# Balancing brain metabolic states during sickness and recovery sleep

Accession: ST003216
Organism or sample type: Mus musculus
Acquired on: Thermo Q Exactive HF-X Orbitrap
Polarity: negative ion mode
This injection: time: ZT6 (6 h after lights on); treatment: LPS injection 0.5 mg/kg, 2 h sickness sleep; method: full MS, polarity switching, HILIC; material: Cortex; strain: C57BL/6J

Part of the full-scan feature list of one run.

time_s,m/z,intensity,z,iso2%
92,619.2891,5.9e5,-,-
92,155.1077,4.6e5,-,-
92,310.2384,3.5e5,-,-
93,329.2694,6.7e5,-,-
93,255.2423,5.7e5,-,-
93,127.0399,5.3e5,-,-
93,91.0301,4.7e5,-,-
93,771.5056,4.1e5,1,-
94,112.9855,1.3e6,-,-
94,255.2519,1.2e6,-,-
94,145.0505,9.1e5,-,-
94,312.2544,8.5e5,1,-
94,283.2912,6.0e5,-,-
94,123.0215,4.2e5,-,-
94,528.3096,4.1e5,-,-
95,242.1762,2.2e6,1,-
95,298.2748,1.4e6,1,-
95,280.2649,1.1e6,-,-
95,282.2444,3.8e5,-,-
95,282.2930,3.5e5,-,-
96,283.2272,2.0e6,1,-
96,125.0970,3.5e5,-,-
96,187.0069,3.5e5,-,-
97,282.2717,5.9e5,-,-
97,226.1812,5.7e5,-,-
98,112.9855,4.7e6,-,-
98,129.0920,2.8e6,-,-
98,462.2991,2.7e6,1,-
98,185.0277,6.3e5,-,-
98,229.1557,4.1e5,-,-
99,478.2939,2.3e6,1,-
99,174.0407,2.1e6,-,-
99,500.2784,1.7e6,1,-
99,480.3095,1.4e6,1,-
99,171.1026,1.1e6,-,-
99,436.2832,6.7e5,-,-
99,215.1106,5.7e5,2,-
99,464.3144,5.3e5,1,-
99,431.2285,3.5e5,-,-
101,228.1605,3.7e5,-,-
103,357.2031,1.9e6,1,-
103,452.2782,1.5e6,1,-
103,300.1814,1.3e6,1,-
104,483.1162,4.3e5,-,-
104,457.2361,3.3e5,-,-
105,582.3416,4.5e6,1,-
105,93.0345,4.1e6,-,-
105,584.3577,1.7e6,1,-
105,437.2671,1.5e6,1,-
105,461.2674,1.1e6,1,-
105,157.0869,1.0e6,-,-
105,83.0250,9.7e5,-,-
105,202.1084,6.9e5,-,-
105,520.3409,6.3e5,1,-
105,213.9638,5.4e5,-,-
105,628.3262,5.1e5,1,-
105,463.2832,5.0e5,-,-
105,604.3261,4.7e5,-,-
105,170.1186,3.9e5,-,-
105,149.0607,3.6e5,-,-
105,155.0713,3.5e5,-,-
105,199.7694,3.3e5,-,-
106,106.0409,3.7e6,-,-
106,138.0195,3.7e6,-,-
106,254.1163,1.9e6,1,-
106,494.3253,1.8e6,1,-
106,283.2743,1.1e6,-,-
106,464.2781,1.1e6,1,-
106,131.0712,8.9e5,-,-
106,109.0406,8.7e5,-,-
106,151.0399,8.5e5,1,-
106,214.1448,6.0e5,-,-
106,180.0192,5.2e5,-,-
106,152.9957,5.2e5,-,-
106,206.0822,5.1e5,-,-
106,468.2492,5.0e5,-,-
106,208.1028,3.6e5,-,-
106,185.0818,3.5e5,-,-
106,490.2938,3.5e5,-,-
106,145.0519,3.5e5,-,-
107,238.1278,5.6e5,-,-
107,225.1859,4.2e5,-,-
107,165.0556,4.1e5,-,-
108,101.0607,4.6e6,-,-
108,87.0451,4.5e6,-,-
108,85.0294,2.6e6,-,-
108,135.0451,1.2e6,-,-
108,186.1135,6.3e5,-,-
108,236.1057,5.1e5,-,-
108,297.1342,4.1e5,-,-
108,157.0504,3.9e5,-,-
108,99.0087,3.7e5,-,-
108,201.0767,3.5e5,-,-
110,73.0294,2.6e6,-,-
110,107.0362,1.8e6,-,-
110,123.0563,1.5e6,-,-
110,103.0400,1.3e6,-,-
110,132.0566,8.4e5,-,-
110,121.0519,7.2e5,-,-
110,137.0356,6.9e5,-,-
110,201.1132,6.1e5,-,-
110,163.0622,6.0e5,-,-
110,310.1295,5.8e5,-,-
110,133.9916,4.9e5,-,-
110,130.0508,4.8e5,-,-
110,156.0666,4.7e5,-,-
110,143.0349,4.5e5,-,-
110,148.0516,4.3e5,-,-
110,170.0822,4.3e5,-,-
110,159.0661,4.0e5,-,-
110,173.0453,3.9e5,-,-
110,133.0519,3.8e5,-,-
110,136.0515,3.4e5,-,-
110,215.0924,3.4e5,-,-
110,226.1084,3.4e5,-,-
111,123.0216,2.9e6,1,-
111,179.0114,1.6e6,-,-
111,78.9590,1.2e6,-,-
111,244.1189,9.1e5,-,-
111,187.0975,7.3e5,-,-
111,202.0387,5.7e5,-,-
111,146.0458,3.7e5,-,-
112,169.0982,3.9e6,1,-
112,188.0927,2.1e6,1,-
112,237.0915,7.3e5,-,-
112,147.0298,4.2e5,-,-
113,115.0763,4.7e6,-,-
113,128.0352,4.0e6,-,-
113,96.9695,2.3e6,-,-
113,156.9460,1.5e6,-,-
113,102.0559,1.0e6,-,-
113,242.1034,7.0e5,-,-
113,234.9234,5.9e5,-,-
113,86.9747,5.5e5,-,-
114,123.0215,3.8e6,1,-
114,138.0196,3.5e6,-,-
114,170.9968,1.4e6,-,-
115,168.0500,7.3e5,-,-
115,171.0661,7.3e5,-,-
115,140.0716,3.6e5,-,-
116,139.0164,3.5e5,-,-
117,377.1420,4.2e5,-,-
119,115.0763,4.6e6,-,-
119,101.0607,4.0e6,-,-
119,73.0295,2.0e6,-,-
119,75.0133,1.2e6,-,-
119,167.0575,9.7e5,-,-
119,75.0073,8.4e5,-,-
121,172.9578,5.5e5,-,-
122,93.0345,4.2e6,-,-
122,121.0294,4.2e6,-,-
122,128.0352,4.0e6,1,-
122,138.0195,3.6e6,-,-
122,143.1076,3.5e6,-,-
122,129.0920,2.8e6,-,-
122,73.0295,2.3e6,-,-
122,166.9936,1.4e6,-,-
122,150.0041,3.7e5,-,-
124,151.0399,9.0e5,-,-
129,121.0294,4.3e6,-,-
129,93.0345,4.1e6,-,-
129,87.0451,3.7e6,-,-
130,107.9340,4.2e5,-,-
132,121.0293,4.3e6,-,-
132,108.9961,3.3e5,-,-
133,105.9358,6.7e5,-,-
134,75.0008,6.5e5,-,-
134,123.9019,5.9e5,-,-
135,114.9361,1.1e6,-,-
135,106.0409,6.2e5,-,-
136,87.0450,3.4e6,-,-
136,143.1075,3.3e6,-,-
136,75.0144,2.9e6,-,-
136,84.0090,2.0e6,-,-
136,75.0203,1.1e6,-,-
138,115.0762,4.4e6,-,-
138,73.0295,2.3e6,-,-
138,74.9968,9.3e5,-,-
140,91.0298,3.9e5,-,-
141,74.9968,9.1e5,-,-
141,190.1447,3.6e5,-,-
142,75.0139,3.7e6,1,-
142,87.0450,3.5e6,-,-
142,75.0146,1.5e6,-,-
142,75.0204,8.7e5,-,-
144,75.0137,4.0e6,1,-
144,75.0032,3.9e6,-,-
147,135.9708,3.8e5,-,-
148,117.0555,1.3e6,-,-
150,83.0250,2.4e6,-,-
150,81.0457,1.3e6,-,-
150,133.0518,8.1e5,-,-
150,147.0674,6.3e5,-,-
150,131.0361,5.7e5,-,-
150,173.0829,3.3e5,-,-
151,157.1232,4.7e6,-,-
151,93.0345,4.2e6,-,-
151,87.0451,3.8e6,-,-
151,121.0406,1.4e6,-,-
151,171.0674,3.9e5,-,-
